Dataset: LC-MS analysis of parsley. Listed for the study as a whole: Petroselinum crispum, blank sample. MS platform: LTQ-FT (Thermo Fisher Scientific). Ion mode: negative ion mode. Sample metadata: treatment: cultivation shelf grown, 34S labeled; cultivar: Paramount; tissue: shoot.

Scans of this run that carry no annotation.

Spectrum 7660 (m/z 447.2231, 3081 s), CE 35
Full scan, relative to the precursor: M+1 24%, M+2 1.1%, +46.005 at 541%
143.0127,6
148.8852,6
158.9044,4
160.9369,66
191.0020,4
233.0526,9
279.2977,8
293.1384,4
315.1411,100

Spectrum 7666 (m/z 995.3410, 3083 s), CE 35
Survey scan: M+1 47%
563.4586,32
642.2209,18
653.4089,98
670.4028,14
788.3889,51
789.5929,33
817.5292,15
818.6471,21
829.9536,19
950.0479,87
951.3063,100
958.5480,18
963.4359,40
972.7910,14

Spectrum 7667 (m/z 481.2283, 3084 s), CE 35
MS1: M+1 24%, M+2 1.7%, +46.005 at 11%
156.9436,10
161.0165,18
175.0227,44
293.0569,9
305.2175,51
317.3162,8
337.2462,33
419.4906,26
421.3088,47
435.3073,44
437.4782,10
445.1971,14
462.3860,9
463.3018,100

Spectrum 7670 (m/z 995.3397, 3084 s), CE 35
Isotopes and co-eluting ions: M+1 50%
619.4048,9
633.4937,10
651.4368,13
653.0880,16
787.2544,13
788.3958,18
789.3989,12
819.4622,18
885.6322,13
933.4624,15
950.1288,100
951.2749,57
963.3064,16
976.5234,17

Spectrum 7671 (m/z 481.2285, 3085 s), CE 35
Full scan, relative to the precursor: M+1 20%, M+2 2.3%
142.9497,11
161.0045,21
174.9991,36
293.2175,15
305.2863,53
336.9149,21
363.2172,9
401.3536,19
418.9661,25
421.2981,44
435.4300,35
436.4571,12
445.2261,15
463.2847,100

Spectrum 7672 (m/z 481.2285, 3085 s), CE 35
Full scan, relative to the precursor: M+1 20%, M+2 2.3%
437.3300,100
447.2629,14

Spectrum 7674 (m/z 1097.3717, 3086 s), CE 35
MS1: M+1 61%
582.4553,16
729.3263,29
795.1785,19
872.6494,49
920.6144,100
921.6455,45
967.7466,22
1026.5408,22
1052.4363,87
1053.3344,26
1069.2374,34
1070.3246,36
1078.4644,63
1079.5459,90

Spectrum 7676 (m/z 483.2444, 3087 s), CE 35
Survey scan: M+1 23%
437.2672,100
447.3603,7

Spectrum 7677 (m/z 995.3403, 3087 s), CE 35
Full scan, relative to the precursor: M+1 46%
603.4136,16
606.2620,9
653.2780,34
774.5918,15
787.3468,15
788.3516,37
818.8201,11
856.5386,12
874.4525,21
950.2415,100
951.3044,71
963.3857,26
973.0859,9
976.9453,9

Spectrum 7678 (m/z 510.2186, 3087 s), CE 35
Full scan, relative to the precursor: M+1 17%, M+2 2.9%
285.0903,59
286.0488,66
306.1263,19
377.1774,10
405.2190,9
406.2769,13
424.4873,11
434.4359,22
448.2796,10
450.2347,7
465.2370,11
466.2764,100
478.3732,20
492.3261,34

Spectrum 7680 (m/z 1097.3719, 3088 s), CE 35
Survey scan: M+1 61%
505.5798,92
580.5052,41
823.5360,34
838.1302,60
889.7930,32
920.7675,100
932.4496,32
972.4951,25
998.9335,25
1052.6418,47
1053.6260,27
1061.6450,41
1078.4524,65
1079.6445,34

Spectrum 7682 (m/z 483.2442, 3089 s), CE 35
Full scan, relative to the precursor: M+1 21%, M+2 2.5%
437.2669,100
447.3674,6

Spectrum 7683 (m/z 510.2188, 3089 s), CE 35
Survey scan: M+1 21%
284.9587,61
286.1620,39
305.2878,19
306.2140,6
377.2394,7
405.4880,8
424.4458,11
434.3076,22
448.3934,7
465.1316,14
466.2437,100
478.2434,25
491.5566,22
492.2838,17

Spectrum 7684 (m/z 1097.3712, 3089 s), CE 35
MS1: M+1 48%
341.3889,15
545.4645,19
549.6239,16
918.5004,17
920.6901,100
921.6061,34
965.6104,18
1011.3682,16
1024.5620,68
1034.8838,31
1053.5586,28
1060.6951,21
1065.6284,25
1067.2737,46

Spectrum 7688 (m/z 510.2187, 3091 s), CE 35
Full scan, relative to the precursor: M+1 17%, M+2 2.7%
285.0823,70
286.1314,42
305.2906,12
306.2914,19
348.0065,9
378.2499,5
424.1953,9
434.3177,24
448.2042,14
465.0972,8
466.1779,100
478.2723,31
491.5145,10
492.4144,14

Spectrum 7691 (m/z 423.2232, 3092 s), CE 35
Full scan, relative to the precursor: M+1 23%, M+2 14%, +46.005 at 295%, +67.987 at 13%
160.9526,13
233.0468,2
291.2299,100
293.0864,2

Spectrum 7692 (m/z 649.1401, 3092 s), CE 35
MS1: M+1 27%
473.3606,31
474.4143,56
475.4824,42
487.2004,12
488.3601,13
505.4008,24
519.2422,17
588.5078,20
589.3303,14
590.4140,15
614.3404,16
615.3156,17
632.4976,100
633.4432,74

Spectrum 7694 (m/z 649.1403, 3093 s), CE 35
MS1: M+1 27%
471.3390,8
472.2959,23
473.3841,88
587.3933,15
588.4357,22
589.3965,42
594.7647,7
604.4291,16
605.4291,74
606.3826,16
607.2678,13
613.3282,16
630.3347,46
631.3941,100

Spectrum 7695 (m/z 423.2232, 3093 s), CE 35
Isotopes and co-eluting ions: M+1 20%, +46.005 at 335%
159.0315,2
160.9966,11
291.2195,100

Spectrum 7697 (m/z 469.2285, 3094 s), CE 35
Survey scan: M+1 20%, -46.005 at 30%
380.0963,2
423.2953,33
424.3399,100

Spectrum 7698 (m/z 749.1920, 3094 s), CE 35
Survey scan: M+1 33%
485.2433,3
587.3177,3
647.2001,9
660.6990,2
661.3355,20
687.3030,8
701.3923,2
703.1185,13
705.1080,100
730.3571,3
731.3193,7

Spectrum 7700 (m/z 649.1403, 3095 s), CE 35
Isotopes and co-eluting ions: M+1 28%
471.4103,28
472.2850,29
473.4894,100
587.2144,21
588.1952,24
589.3418,39
603.1724,8
604.5186,12
605.3230,34
607.4151,18
613.3939,18
619.2591,10
630.2601,37
631.4359,71

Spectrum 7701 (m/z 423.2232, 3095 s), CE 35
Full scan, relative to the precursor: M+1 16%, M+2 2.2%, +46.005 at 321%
161.0464,12
291.1834,100

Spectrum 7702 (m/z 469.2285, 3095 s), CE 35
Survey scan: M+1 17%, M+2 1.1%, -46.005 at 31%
423.2506,38
424.3797,100

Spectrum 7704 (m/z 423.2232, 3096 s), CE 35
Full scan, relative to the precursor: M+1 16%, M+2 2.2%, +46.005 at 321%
160.9855,12
233.1506,3
291.2082,100
292.2111,24
293.1766,2

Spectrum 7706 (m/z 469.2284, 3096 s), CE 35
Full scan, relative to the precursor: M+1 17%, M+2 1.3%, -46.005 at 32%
423.2566,16
424.2595,100

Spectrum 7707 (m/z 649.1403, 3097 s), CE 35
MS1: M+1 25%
454.3971,6
472.2627,35
473.4523,100
514.1989,6
523.1245,6
588.2839,39
589.3896,40
604.4261,9
605.4363,14
607.5378,35
613.6839,8
629.7076,7
630.5722,29
631.3958,57

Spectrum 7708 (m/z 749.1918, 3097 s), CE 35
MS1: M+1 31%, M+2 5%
485.1735,2
647.3961,3
661.1746,19
687.3729,9
703.0798,3
705.2246,100
731.2437,2

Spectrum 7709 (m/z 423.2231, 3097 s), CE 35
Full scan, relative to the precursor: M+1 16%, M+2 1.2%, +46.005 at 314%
160.9817,13
233.0623,2
291.1887,100
292.2089,14
293.1315,2

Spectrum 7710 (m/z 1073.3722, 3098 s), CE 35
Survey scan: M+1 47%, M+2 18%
419.3862,77
429.3748,52
527.1740,100
581.5574,23
625.0892,27
677.5217,27
719.1790,79
760.1862,21
822.5045,23
835.2555,18
893.5164,17
897.1885,80
911.6804,28
928.6056,67

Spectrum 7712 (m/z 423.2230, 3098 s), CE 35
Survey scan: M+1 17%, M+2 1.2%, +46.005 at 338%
160.9803,13
162.0916,2
233.1502,3
291.2006,100
292.1892,26

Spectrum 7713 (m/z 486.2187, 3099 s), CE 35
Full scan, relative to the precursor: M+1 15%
268.9561,100
281.2473,32
282.0875,32
283.2468,40
324.9840,26
426.3590,15
428.1046,52
442.1122,14
442.9247,41
447.2762,78
449.4108,25
467.8602,76
471.4251,26
472.5730,86

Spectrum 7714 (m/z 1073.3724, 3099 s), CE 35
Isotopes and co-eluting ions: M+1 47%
325.2605,36
392.1647,17
487.4453,19
545.2988,9
648.9385,11
669.3982,10
701.3362,51
849.4290,10
860.4125,16
947.4916,13
1029.7175,100
1041.1882,6

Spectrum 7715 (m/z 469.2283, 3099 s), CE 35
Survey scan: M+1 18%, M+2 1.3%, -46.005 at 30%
290.2886,2
423.2940,10
424.4869,10
425.4002,100

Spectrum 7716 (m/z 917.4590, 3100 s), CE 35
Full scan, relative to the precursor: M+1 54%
555.3884,13
563.1597,12
605.6296,22
723.0251,12
737.5430,12
739.3790,24
811.3288,20
872.7936,73
873.6121,100
887.2372,19
889.3629,13
896.1718,32
896.8139,28
897.5234,43

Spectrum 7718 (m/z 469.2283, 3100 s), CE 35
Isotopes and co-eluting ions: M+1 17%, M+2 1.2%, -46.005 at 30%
423.2919,100

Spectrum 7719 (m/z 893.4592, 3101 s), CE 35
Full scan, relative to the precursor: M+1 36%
519.3371,10
545.4902,26
547.2655,8
563.1233,6
713.3830,7
762.4388,6
763.2150,6
805.4196,15
807.2715,9
817.6130,8
849.3515,100
870.7941,8
873.2700,50
873.9699,9

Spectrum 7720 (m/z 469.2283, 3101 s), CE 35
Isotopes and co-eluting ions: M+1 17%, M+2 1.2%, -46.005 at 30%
423.2846,10
425.3411,100

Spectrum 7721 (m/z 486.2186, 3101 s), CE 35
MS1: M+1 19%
282.1034,38
283.1990,52
291.1083,46
377.1527,100
384.1874,17
442.5074,12
443.4926,10
447.0432,58
448.1479,27
458.1325,14
467.3839,93
468.8133,37
471.1035,17

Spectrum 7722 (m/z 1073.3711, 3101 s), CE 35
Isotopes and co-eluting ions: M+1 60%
579.2995,67
609.2206,6
671.6590,13
911.8468,36
932.5647,46
1001.1445,8
1011.7251,39
1023.6038,39
1025.5549,9
1029.2537,34
1053.6060,100

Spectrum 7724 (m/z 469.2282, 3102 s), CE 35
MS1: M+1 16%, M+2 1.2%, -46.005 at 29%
423.2910,100

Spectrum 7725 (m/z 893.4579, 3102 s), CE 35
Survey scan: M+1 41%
545.2667,44
563.3139,19
564.3204,15
601.4656,18
623.4462,12
631.1036,19
731.3362,18
845.7383,12
849.5107,89
857.3914,17
871.2018,11
872.5219,90
873.5303,100
875.4239,29

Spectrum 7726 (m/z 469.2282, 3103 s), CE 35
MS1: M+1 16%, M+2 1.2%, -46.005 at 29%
423.3570,8
425.2879,100

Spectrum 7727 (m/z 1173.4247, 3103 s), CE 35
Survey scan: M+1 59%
647.3082,46
757.2168,100
833.3467,44
903.5337,73
940.4836,84
1125.2288,40
1155.5972,79

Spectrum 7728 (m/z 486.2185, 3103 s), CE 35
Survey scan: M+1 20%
258.1696,41
282.1192,39
283.1222,100
297.1195,8
325.3986,58
368.1491,10
398.0732,29
429.6690,19
467.4451,13
469.3840,9
472.5364,20

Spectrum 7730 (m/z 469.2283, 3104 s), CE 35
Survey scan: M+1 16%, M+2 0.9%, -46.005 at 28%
423.2919,100

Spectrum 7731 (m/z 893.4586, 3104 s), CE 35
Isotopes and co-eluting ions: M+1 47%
269.1352,11
399.2774,9
469.5367,13
545.4387,22
546.1313,14
581.5744,9
609.2849,16
773.4655,12
805.4698,15
807.4670,18
849.2332,62
872.7036,48
873.5740,100
875.4805,19

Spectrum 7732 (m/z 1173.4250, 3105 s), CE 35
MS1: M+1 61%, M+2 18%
545.4285,9
641.2256,24
724.2948,82
873.3794,15
997.9291,18
1079.4280,21
1094.4807,16
1097.4431,37
1113.5850,100
1154.0864,55

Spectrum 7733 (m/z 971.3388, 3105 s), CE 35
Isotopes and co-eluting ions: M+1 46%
400.1452,20
547.1008,100
582.2424,26
600.3687,42
765.3754,22
795.6349,23
829.9282,30
838.2507,21
848.5714,31
875.5134,49
877.4460,50
927.0014,65
927.6204,35
953.5999,39

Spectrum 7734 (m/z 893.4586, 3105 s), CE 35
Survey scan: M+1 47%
362.2592,10
479.1909,14
530.3195,10
545.1599,13
546.3965,14
622.2718,11
718.1949,26
757.5345,100
818.3594,9
849.8681,14
850.5125,26
874.0776,24
876.4411,21
878.4164,16

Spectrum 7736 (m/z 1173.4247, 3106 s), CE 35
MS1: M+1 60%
564.4619,19
673.2798,25
769.1572,13
845.6764,32
873.1676,100
1120.6692,15
1130.5453,37
1155.2993,33

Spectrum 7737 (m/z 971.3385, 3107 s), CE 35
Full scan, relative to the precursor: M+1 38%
399.3298,41
417.4404,30
499.0873,28
539.2516,35
545.3445,23
547.3261,50
587.5164,21
599.2455,51
601.6382,37
795.6346,23
927.4951,100
935.3839,24
939.8134,42
953.4253,43

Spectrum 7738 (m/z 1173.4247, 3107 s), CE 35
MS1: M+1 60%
473.3156,20
565.3087,22
579.2838,32
774.1465,32
806.3375,20
941.9828,66
946.4291,93
1007.4111,35
1094.2830,19
1098.5918,27
1126.2316,65
1143.8456,100

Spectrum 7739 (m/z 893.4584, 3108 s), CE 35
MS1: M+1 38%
482.2006,19
546.2059,16
565.1758,14
589.5012,26
590.8840,23
635.6501,14
675.3154,14
712.3147,19
757.4131,65
764.3154,13
818.7053,15
850.4136,100
862.6593,16
874.7337,29

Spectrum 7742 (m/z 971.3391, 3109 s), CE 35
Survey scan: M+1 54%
399.3383,25
400.4034,27
546.5070,58
547.2743,100
583.2991,28
599.4661,99
600.4337,46
795.3737,57
809.3235,31
875.4400,30
901.5303,29
924.7984,33
927.2616,53
953.1832,79

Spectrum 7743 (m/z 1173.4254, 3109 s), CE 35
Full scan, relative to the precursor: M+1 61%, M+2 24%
439.1312,32
619.1619,14
751.1467,56
752.3105,18
874.6206,20
925.2218,14
988.5609,20
1012.6440,19
1108.4147,14
1112.5349,23
1114.0103,50
1142.7129,32
1144.2795,100
1156.4235,20

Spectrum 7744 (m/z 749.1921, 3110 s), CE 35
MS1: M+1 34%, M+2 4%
588.4368,4
645.3389,4
648.5705,3
661.9059,28
662.5418,4
688.3148,12
689.4584,5
691.4221,3
701.7925,6
706.2247,100
708.5842,6
720.4217,5
731.8076,16
732.4351,9

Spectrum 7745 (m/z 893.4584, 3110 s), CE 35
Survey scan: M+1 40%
355.9250,17
658.3890,13
746.6571,17
757.4156,39
762.2019,41
763.3837,87
771.3192,33
808.4299,43
850.0526,100
858.3383,28
874.6169,30
875.5408,19
876.7911,14
877.6451,34

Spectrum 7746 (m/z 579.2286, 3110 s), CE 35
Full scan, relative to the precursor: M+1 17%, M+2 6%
446.9854,4
491.4542,2
535.2903,100

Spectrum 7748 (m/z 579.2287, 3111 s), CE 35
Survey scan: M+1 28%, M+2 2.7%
447.4028,3
535.3968,100

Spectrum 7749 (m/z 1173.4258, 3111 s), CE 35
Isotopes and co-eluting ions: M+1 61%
504.3742,35
511.2976,28
678.3961,7
720.3100,8
772.4794,40
781.1837,51
1010.5276,19
1013.6318,22
1114.8389,9
1130.1946,22
1156.3881,100

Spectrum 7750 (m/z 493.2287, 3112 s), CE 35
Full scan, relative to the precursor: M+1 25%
360.2794,3
361.3847,2
389.2405,5
390.4600,2
447.3055,100
448.7415,4
449.3730,32
450.4240,6

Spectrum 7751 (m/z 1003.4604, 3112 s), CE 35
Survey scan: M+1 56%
579.4642,3
605.3790,6
647.6268,2
651.4157,3
791.4835,2
827.5173,100
941.6030,4
943.2870,4
958.6155,7
959.3818,21
985.8267,5

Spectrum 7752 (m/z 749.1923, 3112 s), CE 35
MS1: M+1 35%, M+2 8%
587.3863,5
617.3986,6
635.3162,5
649.4843,4
661.4962,3
662.2980,24
688.0656,17
689.5681,7
690.6099,5
705.5757,24
706.3672,100
707.0972,5
708.5245,5
734.1174,5

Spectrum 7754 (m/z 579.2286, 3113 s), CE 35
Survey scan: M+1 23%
535.3867,100

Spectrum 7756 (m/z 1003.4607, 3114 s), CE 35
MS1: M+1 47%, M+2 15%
421.1465,5
561.3306,5
605.1289,12
649.2701,3
674.8541,4
827.5148,100
841.3195,4
841.9692,4
875.9009,3
914.9930,7
959.5126,33
970.1116,9
973.6053,5
985.4281,4

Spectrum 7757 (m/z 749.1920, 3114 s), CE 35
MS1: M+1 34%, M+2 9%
563.4066,5
660.8469,7
662.0980,32
663.3268,3
688.1921,6
689.4089,10
690.6057,11
702.2803,3
705.5389,36
706.3071,100
707.7388,7
728.2817,5
731.4792,6
732.4489,12

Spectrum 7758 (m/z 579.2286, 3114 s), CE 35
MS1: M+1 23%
269.3079,3
399.1512,6
403.3054,2
447.3589,3
465.2341,3
518.3035,4
535.7129,32
536.4642,100
557.9161,4
573.2827,14
574.4370,2

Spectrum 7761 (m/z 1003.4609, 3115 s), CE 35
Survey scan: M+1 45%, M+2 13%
501.3381,5
605.2956,10
698.9468,3
779.6024,22
782.8671,3
784.2833,4
823.1544,3
827.4757,100
841.5812,13
917.1814,3
941.5459,8
958.4043,9
959.4380,71
985.4270,24

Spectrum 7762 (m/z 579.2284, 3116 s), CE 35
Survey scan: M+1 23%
268.1028,5
269.1211,15
336.0175,4
399.1378,10
529.1732,6
535.8096,18
536.4179,100
546.3338,7
555.2354,15
562.4978,8
563.1151,4
571.3998,12
573.2980,25
573.9967,4

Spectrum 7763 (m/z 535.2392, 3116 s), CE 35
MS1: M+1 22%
190.8242,4
237.2355,3
254.2464,4
317.2908,20
357.0210,4
413.2796,26
417.4125,8
429.4669,7
431.3795,100
449.2738,8
473.2150,10
475.2807,49
493.1783,14
517.3497,31

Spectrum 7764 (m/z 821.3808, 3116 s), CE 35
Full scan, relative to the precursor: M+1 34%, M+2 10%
352.9691,10
423.3242,39
499.2422,7
683.4793,7
689.3265,9
700.5248,11
702.4068,11
735.4200,8
776.2488,23
777.3234,100
788.3571,20
789.4532,20
802.4465,19
803.3701,10

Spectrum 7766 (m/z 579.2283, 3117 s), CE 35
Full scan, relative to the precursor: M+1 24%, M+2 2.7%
268.9359,5
399.3170,6
417.3235,7
418.1461,6
494.3983,4
504.2516,4
520.2068,4
529.1618,4
535.2335,5
536.4421,100
555.3654,6
559.3811,11
562.4951,12
573.4633,12

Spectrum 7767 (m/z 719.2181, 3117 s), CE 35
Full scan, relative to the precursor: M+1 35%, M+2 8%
269.0862,32
449.2491,8
545.2102,100
563.2264,36

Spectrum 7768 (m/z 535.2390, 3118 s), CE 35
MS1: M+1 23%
161.0654,3
174.8448,15
317.1929,30
323.0511,3
413.1781,13
417.3045,15
431.3146,100
438.9417,4
449.3307,11
475.2471,47
475.8722,4
493.3939,9
499.4167,4
517.4294,51

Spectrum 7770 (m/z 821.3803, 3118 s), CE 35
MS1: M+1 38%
423.3229,35
623.1577,18
624.2752,35
644.2724,13
672.9237,22
677.8373,14
734.2687,14
775.7502,20
776.7534,67
777.5104,100
784.5931,18
788.3868,19
802.3834,34
803.3716,27

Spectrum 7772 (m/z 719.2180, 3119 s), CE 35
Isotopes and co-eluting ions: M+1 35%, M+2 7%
269.1748,34
449.2646,7
545.2416,100
563.2102,37

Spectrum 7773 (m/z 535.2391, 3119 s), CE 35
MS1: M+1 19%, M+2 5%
161.1313,10
175.0052,21
317.2696,33
357.3911,6
403.3910,7
413.3155,6
431.3284,100
447.0846,6
449.3812,26
455.3367,5
473.2468,10
475.3371,41
493.3846,9
517.3217,30

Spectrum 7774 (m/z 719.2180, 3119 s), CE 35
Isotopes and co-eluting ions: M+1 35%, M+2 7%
269.0840,39
270.1219,5
431.1823,2
449.3476,8
545.2437,100
546.2134,32
563.2299,36
564.2282,9
599.3253,3
701.3898,2

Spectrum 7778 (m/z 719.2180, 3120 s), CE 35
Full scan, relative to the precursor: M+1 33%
269.0554,31
449.3387,6
545.2912,100
563.2587,34
599.2887,2

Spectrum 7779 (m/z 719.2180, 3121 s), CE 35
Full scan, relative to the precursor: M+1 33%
269.0550,42
270.1702,6
449.2349,8
545.2491,100
546.3042,32
563.2248,39
564.2349,12
599.3400,3

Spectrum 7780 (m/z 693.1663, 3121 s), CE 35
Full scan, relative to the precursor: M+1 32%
257.1508,9
259.1590,9
355.2527,8
517.3622,100
547.4684,12
601.5887,8
603.2770,11
632.3436,9
633.3407,24
648.1863,10
649.4998,11
660.5314,12
674.3134,16
675.4203,93

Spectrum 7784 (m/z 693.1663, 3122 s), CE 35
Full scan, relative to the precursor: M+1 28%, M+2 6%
348.1512,5
517.4030,100
569.6391,6
593.0778,6
600.0995,9
630.9595,6
632.1336,6
643.2182,8
649.3408,16
660.5560,13
661.3591,15
663.5378,8
674.4547,16
675.4357,19

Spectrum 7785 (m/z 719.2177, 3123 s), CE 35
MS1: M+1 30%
269.0796,44
270.0915,6
449.2118,8
545.2657,100
546.2167,34
563.2745,43
564.3500,13
599.3026,3
701.3767,2

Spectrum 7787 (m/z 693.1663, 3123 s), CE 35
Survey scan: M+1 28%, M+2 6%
453.5063,10
499.2195,7
517.4079,100
518.4817,30
617.3087,10
631.4735,12
633.3503,18
634.4091,20
639.5066,14
649.4744,17
650.4446,9
661.4885,15
675.3801,83
676.4255,35

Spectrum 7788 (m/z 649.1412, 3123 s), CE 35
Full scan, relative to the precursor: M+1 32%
297.0228,7
298.1796,13
299.1386,7
313.1304,100
314.2269,68
355.0936,16
356.0826,11
473.3752,39
474.4219,8
589.1935,11
590.2930,11
607.3029,15
608.3109,24
631.3299,8

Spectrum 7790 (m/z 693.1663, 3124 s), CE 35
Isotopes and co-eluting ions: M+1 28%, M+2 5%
355.3987,9
399.4695,8
517.3760,100
603.2888,9
630.4276,7
632.4203,9
648.3649,14
649.2739,23
656.4088,7
657.2188,10
660.3484,8
674.5861,18
675.4310,15
678.2988,9

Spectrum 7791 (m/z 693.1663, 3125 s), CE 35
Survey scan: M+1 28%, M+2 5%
453.2086,5
517.4034,100
518.4707,13
558.0812,4
604.4440,4
617.5308,6
633.3039,16
649.4498,11
650.3060,22
651.3737,5
657.3316,10
669.1135,6
675.3887,37
676.5777,23

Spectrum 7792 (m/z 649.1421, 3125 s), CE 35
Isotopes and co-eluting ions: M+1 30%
298.1162,7
299.2386,9
313.1559,100
314.2390,48
355.0453,13
356.1835,7
473.3356,49
474.4836,12
588.8188,6
589.6149,13
607.1738,20
608.2709,19
631.3412,10
632.4174,6

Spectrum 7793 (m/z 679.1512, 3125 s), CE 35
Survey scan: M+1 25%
341.2754,11
373.3531,9
502.5419,11
503.5396,17
576.1694,12
617.4444,13
618.2689,23
619.4036,33
631.3136,9
634.6635,17
635.4007,75
646.3904,51
660.3301,40
661.4288,100

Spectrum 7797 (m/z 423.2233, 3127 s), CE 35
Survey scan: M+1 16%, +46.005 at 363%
161.0164,14
291.2041,100
